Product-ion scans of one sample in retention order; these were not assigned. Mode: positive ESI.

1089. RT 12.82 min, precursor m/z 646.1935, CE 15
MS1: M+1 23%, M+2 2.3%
{"mass_to_charge": [142.027, 347.093, 365.103, 467.131, 527.158, 528.150, 528.164, 529.163],
 "int": [999, 50, 57, 33, 683, 56, 184, 46]}

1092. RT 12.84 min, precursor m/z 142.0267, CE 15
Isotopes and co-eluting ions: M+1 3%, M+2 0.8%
{"mass_to_charge": [115.044, 134.261, 135.365],
 "int": [212, 500, 999]}

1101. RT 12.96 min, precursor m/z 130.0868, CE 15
{"mass_to_charge": [109.137, 117.101, 130.086],
 "int": [970, 558, 999]}

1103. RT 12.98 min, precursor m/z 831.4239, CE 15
{"mass_to_charge": [221.084, 266.998, 281.050, 281.056, 282.049, 341.015, 355.066, 355.074, 357.064, 831.427],
 "int": [731, 529, 808, 999, 380, 499, 798, 845, 480, 699]}

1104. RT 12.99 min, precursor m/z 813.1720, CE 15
{"mass_to_charge": [155.081, 522.062, 603.332, 720.798, 748.226, 799.910, 805.556, 806.085, 806.643, 813.174],
 "int": [288, 259, 258, 360, 329, 302, 393, 278, 260, 999]}

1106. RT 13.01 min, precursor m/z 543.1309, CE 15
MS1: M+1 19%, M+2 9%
{"mass_to_charge": [105.067, 108.917, 120.135, 123.887, 123.927, 137.847, 209.208, 249.921, 410.245, 543.132],
 "int": [42, 58, 32, 32, 49, 33, 52, 64, 51, 999]}

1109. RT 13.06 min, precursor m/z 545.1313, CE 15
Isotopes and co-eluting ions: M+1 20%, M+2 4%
{"mass_to_charge": [136.065, 136.079, 259.138, 312.051, 427.255, 514.249, 525.728, 540.611, 545.123, 545.134],
 "int": [342, 248, 240, 426, 248, 221, 248, 296, 324, 999]}

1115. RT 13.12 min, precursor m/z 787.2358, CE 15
{"mass_to_charge": [224.959, 252.131, 527.248, 574.564, 641.311, 681.310, 711.357, 732.760, 781.716, 787.240],
 "int": [60, 56, 49, 67, 62, 48, 75, 63, 57, 999]}

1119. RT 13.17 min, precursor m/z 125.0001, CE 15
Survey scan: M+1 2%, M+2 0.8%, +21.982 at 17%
{"mass_to_charge": [116.838, 125.000],
 "int": [819, 999]}

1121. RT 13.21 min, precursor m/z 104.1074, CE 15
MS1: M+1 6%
{"mass_to_charge": [104.108],
 "int": [999]}

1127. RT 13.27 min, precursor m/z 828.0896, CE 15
{"mass_to_charge": [136.062, 734.703, 754.834, 795.737, 815.190, 819.548, 820.008, 822.406, 825.237, 828.079],
 "int": [507, 520, 507, 646, 503, 507, 999, 503, 469, 666]}

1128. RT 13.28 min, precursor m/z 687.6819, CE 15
{"mass_to_charge": [110.070, 308.173, 341.019, 431.094, 506.269, 527.251, 617.738, 621.664, 624.340, 629.184],
 "int": [557, 421, 426, 436, 460, 421, 673, 416, 717, 999]}

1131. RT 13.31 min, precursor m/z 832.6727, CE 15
{"mass_to_charge": [110.071, 147.066, 221.084, 267.001, 281.052, 341.017, 355.069, 356.071, 357.070, 807.125],
 "int": [202, 461, 487, 192, 999, 464, 813, 311, 328, 196]}

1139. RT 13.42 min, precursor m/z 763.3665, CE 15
{"mass_to_charge": [110.071, 129.102, 197.130, 580.783, 625.384, 713.134, 744.648, 753.352, 761.035, 763.365],
 "int": [678, 999, 741, 748, 691, 978, 741, 669, 712, 810]}

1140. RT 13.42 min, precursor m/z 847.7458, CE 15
{"mass_to_charge": [110.072, 129.105, 130.052, 364.924, 710.422, 711.359, 779.861, 789.904, 791.249, 845.970],
 "int": [999, 519, 514, 588, 604, 543, 495, 655, 534, 514]}

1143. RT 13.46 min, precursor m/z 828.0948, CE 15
{"mass_to_charge": [110.072, 129.103, 159.091, 226.117, 227.070, 656.146, 723.987, 801.606, 813.531, 828.103],
 "int": [306, 999, 304, 347, 179, 201, 211, 175, 256, 199]}

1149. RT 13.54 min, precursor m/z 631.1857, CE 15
{"mass_to_charge": [130.049, 136.039, 140.016, 177.034, 185.039, 231.043, 355.076, 421.084, 506.098, 550.124],
 "int": [486, 238, 424, 592, 262, 999, 414, 434, 262, 440]}

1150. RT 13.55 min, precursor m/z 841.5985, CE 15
{"mass_to_charge": [110.073, 129.102, 136.076, 679.318, 723.474, 743.413, 783.885, 830.307, 834.161, 839.395],
 "int": [999, 616, 759, 545, 541, 615, 551, 549, 554, 793]}

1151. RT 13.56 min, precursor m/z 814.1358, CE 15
{"mass_to_charge": [110.070, 110.073, 129.104, 136.076, 613.287, 764.370, 772.990, 794.107, 810.988, 812.544],
 "int": [484, 475, 999, 472, 417, 453, 440, 540, 472, 425]}

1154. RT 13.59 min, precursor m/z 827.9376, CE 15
{"mass_to_charge": [110.073, 120.082, 129.102, 766.897, 773.213, 781.437, 799.947, 821.641, 821.913, 822.493],
 "int": [444, 453, 999, 684, 688, 483, 541, 453, 417, 612]}

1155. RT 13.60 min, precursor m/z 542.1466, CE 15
{"mass_to_charge": [102.864, 136.063, 199.110, 199.893, 247.114, 252.073, 321.054, 511.203, 512.534, 542.147],
 "int": [51, 55, 52, 78, 45, 88, 122, 46, 85, 999]}

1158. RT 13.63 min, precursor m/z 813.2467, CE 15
{"mass_to_charge": [110.071, 129.103, 628.348, 737.343, 748.975, 764.044, 764.654, 779.815, 789.646, 795.904],
 "int": [766, 938, 565, 628, 785, 561, 802, 999, 540, 528]}

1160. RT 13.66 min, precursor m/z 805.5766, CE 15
{"mass_to_charge": [107.923, 110.072, 129.102, 130.050, 153.966, 708.343, 777.733, 779.151, 783.176, 797.711],
 "int": [445, 964, 887, 439, 471, 658, 999, 445, 442, 456]}

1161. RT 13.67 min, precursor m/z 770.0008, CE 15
{"mass_to_charge": [110.072, 129.103, 628.628, 651.118, 738.225, 758.080, 758.102, 763.509, 767.212, 767.454],
 "int": [999, 606, 221, 250, 290, 446, 255, 242, 269, 305]}

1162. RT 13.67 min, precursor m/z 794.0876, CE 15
{"mass_to_charge": [110.072, 120.080, 129.101, 130.051, 136.074, 731.998, 740.606, 750.367, 777.617, 791.802],
 "int": [999, 517, 753, 359, 403, 391, 497, 367, 494, 359]}

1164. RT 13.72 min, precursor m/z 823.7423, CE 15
{"mass_to_charge": [110.072, 120.080, 129.103, 130.051, 136.060, 197.124, 763.379, 791.468, 807.456, 815.169],
 "int": [999, 419, 940, 423, 360, 365, 319, 376, 420, 310]}

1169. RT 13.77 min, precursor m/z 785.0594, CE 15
{"mass_to_charge": [110.072, 129.104, 130.052, 136.074, 568.179, 689.419, 721.363, 772.396, 773.953, 785.050],
 "int": [741, 999, 391, 365, 339, 312, 312, 322, 343, 319]}

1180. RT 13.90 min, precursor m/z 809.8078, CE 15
{"mass_to_charge": [110.072, 129.104, 261.949, 646.504, 689.206, 689.220, 753.050, 754.981, 755.618, 805.278],
 "int": [999, 689, 430, 366, 779, 509, 392, 329, 345, 376]}

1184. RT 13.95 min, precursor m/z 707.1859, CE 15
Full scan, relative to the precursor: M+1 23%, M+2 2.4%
{"mass_to_charge": [110.074, 111.025, 129.102, 149.166, 150.987, 163.849, 231.861, 671.229, 705.179, 707.186],
 "int": [8, 7, 8, 10, 10, 10, 8, 9, 7, 999]}

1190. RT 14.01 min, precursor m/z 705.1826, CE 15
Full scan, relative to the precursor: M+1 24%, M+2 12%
{"mass_to_charge": [705.183],
 "int": [999]}

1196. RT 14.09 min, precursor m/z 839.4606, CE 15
{"mass_to_charge": [110.072, 129.104, 136.076, 726.660, 776.764, 801.902, 821.124, 828.361, 829.445, 839.450],
 "int": [999, 811, 738, 462, 722, 509, 451, 450, 837, 532]}

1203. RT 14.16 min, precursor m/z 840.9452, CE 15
{"mass_to_charge": [110.071, 120.081, 129.102, 136.077, 705.196, 751.006, 804.396, 828.656, 837.072, 838.819],
 "int": [789, 439, 973, 767, 424, 441, 477, 396, 999, 394]}

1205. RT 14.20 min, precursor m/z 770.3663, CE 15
{"mass_to_charge": [110.069, 110.073, 129.103, 136.076, 147.080, 689.876, 738.261, 739.186, 758.529, 768.429],
 "int": [504, 919, 999, 889, 416, 448, 459, 574, 410, 866]}

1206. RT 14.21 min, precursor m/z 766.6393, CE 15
{"mass_to_charge": [110.072, 129.104, 136.077, 585.597, 666.330, 676.495, 714.842, 725.694, 745.381, 750.172],
 "int": [612, 999, 382, 285, 254, 263, 252, 328, 404, 352]}

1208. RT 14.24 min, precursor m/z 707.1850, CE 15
{"mass_to_charge": [112.909, 129.103, 136.129, 157.098, 158.177, 169.188, 214.085, 230.025, 633.977, 707.186],
 "int": [24, 30, 40, 26, 21, 21, 24, 20, 31, 999]}

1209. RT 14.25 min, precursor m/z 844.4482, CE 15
{"mass_to_charge": [110.073, 129.104, 136.074, 697.683, 772.380, 796.758, 818.224, 834.574, 839.314, 842.687],
 "int": [509, 999, 472, 535, 399, 486, 418, 494, 453, 795]}

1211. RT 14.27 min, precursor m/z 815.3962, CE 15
{"mass_to_charge": [110.072, 120.084, 129.100, 129.104, 136.075, 735.375, 758.184, 796.248, 809.693, 810.909],
 "int": [653, 417, 411, 708, 683, 390, 427, 401, 394, 999]}

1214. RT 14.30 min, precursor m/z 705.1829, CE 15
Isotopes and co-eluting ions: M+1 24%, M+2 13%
{"mass_to_charge": [704.195, 705.183],
 "int": [13, 999]}

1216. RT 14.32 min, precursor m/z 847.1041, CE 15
{"mass_to_charge": [120.081, 129.104, 160.895, 779.236, 803.832, 829.966, 833.055, 834.274, 836.167, 842.968],
 "int": [999, 705, 966, 556, 582, 545, 501, 505, 516, 523]}

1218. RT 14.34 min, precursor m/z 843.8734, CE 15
{"mass_to_charge": [110.071, 120.081, 129.100, 129.104, 690.723, 780.582, 803.474, 822.915, 829.339, 836.505],
 "int": [999, 702, 704, 707, 730, 758, 933, 829, 970, 838]}

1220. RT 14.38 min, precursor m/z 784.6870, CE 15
{"mass_to_charge": [106.851, 150.064, 155.060, 177.225, 178.801, 186.998, 312.081, 762.189, 768.278, 770.278],
 "int": [678, 300, 360, 318, 318, 687, 330, 999, 483, 347]}

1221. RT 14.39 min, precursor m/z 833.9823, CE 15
{"mass_to_charge": [110.071, 129.103, 281.055, 355.073, 357.068, 697.980, 761.089, 808.848, 813.816, 827.801],
 "int": [921, 999, 713, 618, 810, 692, 891, 711, 637, 843]}

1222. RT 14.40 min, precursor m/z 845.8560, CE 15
{"mass_to_charge": [110.071, 129.104, 136.075, 656.543, 807.785, 817.307, 835.675, 837.908, 840.585, 845.865],
 "int": [596, 999, 534, 531, 641, 521, 698, 604, 751, 807]}

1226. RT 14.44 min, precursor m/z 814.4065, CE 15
{"mass_to_charge": [102.027, 110.072, 120.082, 129.100, 129.105, 222.934, 371.131, 780.099, 793.745, 796.257],
 "int": [418, 999, 959, 552, 599, 396, 413, 442, 422, 444]}

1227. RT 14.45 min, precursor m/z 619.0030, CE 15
{"mass_to_charge": [129.101, 140.072, 195.076, 198.156, 546.617, 599.315, 605.041, 612.331, 618.998, 619.012],
 "int": [329, 481, 311, 313, 289, 297, 438, 330, 999, 722]}

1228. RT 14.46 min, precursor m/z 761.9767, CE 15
{"mass_to_charge": [110.072, 120.082, 129.103, 136.076, 187.144, 281.050, 562.744, 743.405, 745.395, 754.914],
 "int": [696, 760, 999, 851, 470, 413, 405, 394, 457, 594]}

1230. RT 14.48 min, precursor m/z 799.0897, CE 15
{"mass_to_charge": [110.073, 129.102, 136.076, 704.872, 743.814, 775.412, 779.375, 780.179, 793.297, 796.735],
 "int": [999, 770, 465, 430, 489, 386, 508, 516, 510, 639]}

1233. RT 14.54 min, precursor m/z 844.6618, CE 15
{"mass_to_charge": [129.104, 136.078, 670.039, 768.084, 798.594, 807.152, 816.030, 822.264, 835.026, 836.157],
 "int": [999, 716, 400, 429, 446, 927, 391, 581, 587, 434]}

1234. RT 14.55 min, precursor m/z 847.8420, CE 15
{"mass_to_charge": [110.072, 120.082, 129.102, 136.077, 656.353, 743.057, 755.729, 796.397, 839.287, 843.542],
 "int": [779, 703, 999, 848, 666, 803, 679, 666, 639, 691]}

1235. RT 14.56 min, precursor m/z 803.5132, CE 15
{"mass_to_charge": [110.072, 115.086, 120.080, 129.102, 136.078, 171.112, 201.125, 705.118, 769.878, 775.784],
 "int": [587, 394, 657, 999, 397, 411, 492, 371, 397, 403]}

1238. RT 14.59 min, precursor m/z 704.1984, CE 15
{"mass_to_charge": [129.103, 483.109, 484.101, 484.114, 485.113, 584.155, 585.157, 704.199],
 "int": [11, 313, 11, 53, 31, 90, 15, 999]}

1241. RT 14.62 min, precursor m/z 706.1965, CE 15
{"mass_to_charge": [110.072, 129.102, 483.104, 483.111, 484.112, 485.114, 486.114, 585.160, 586.158, 706.201],
 "int": [27, 31, 39, 78, 186, 258, 33, 43, 48, 999]}

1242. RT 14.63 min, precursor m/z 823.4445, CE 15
{"mass_to_charge": [120.082, 129.103, 136.077, 602.659, 678.768, 749.655, 774.187, 802.523, 810.726, 821.764],
 "int": [406, 999, 588, 475, 382, 478, 394, 381, 534, 501]}

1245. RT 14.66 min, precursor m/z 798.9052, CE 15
{"mass_to_charge": [110.074, 130.051, 136.075, 484.591, 725.357, 734.373, 751.625, 768.824, 786.926, 796.028],
 "int": [984, 650, 746, 640, 699, 817, 669, 620, 640, 999]}

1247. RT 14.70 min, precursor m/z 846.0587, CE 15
{"mass_to_charge": [110.073, 120.082, 129.102, 199.068, 636.793, 740.209, 789.606, 798.793, 803.045, 820.282],
 "int": [572, 629, 999, 450, 369, 356, 369, 389, 701, 549]}

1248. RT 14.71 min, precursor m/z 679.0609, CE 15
{"mass_to_charge": [110.071, 129.104, 167.083, 199.072, 226.124, 240.130, 598.060, 635.305, 655.543, 676.023],
 "int": [470, 999, 330, 320, 310, 330, 327, 290, 290, 498]}

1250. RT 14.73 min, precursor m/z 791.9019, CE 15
{"mass_to_charge": [116.048, 129.102, 136.077, 276.923, 622.397, 732.091, 746.080, 782.788, 784.623, 791.905],
 "int": [815, 699, 487, 577, 525, 761, 492, 470, 439, 999]}

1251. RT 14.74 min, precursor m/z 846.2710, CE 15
{"mass_to_charge": [110.072, 129.103, 684.475, 784.856, 795.293, 834.312, 836.367, 841.454, 844.443, 844.469],
 "int": [668, 848, 572, 460, 548, 599, 985, 463, 485, 999]}

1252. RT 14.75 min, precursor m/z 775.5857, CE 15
{"mass_to_charge": [110.072, 129.104, 136.075, 358.706, 573.157, 663.933, 683.177, 753.454, 760.213, 769.490],
 "int": [559, 999, 681, 374, 473, 427, 388, 370, 621, 374]}

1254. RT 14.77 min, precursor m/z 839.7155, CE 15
{"mass_to_charge": [110.072, 129.102, 136.075, 564.270, 735.106, 776.163, 779.411, 817.025, 825.736, 833.896],
 "int": [875, 999, 409, 323, 380, 361, 321, 453, 323, 298]}

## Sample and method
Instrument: Waters SYNAPT G2-S
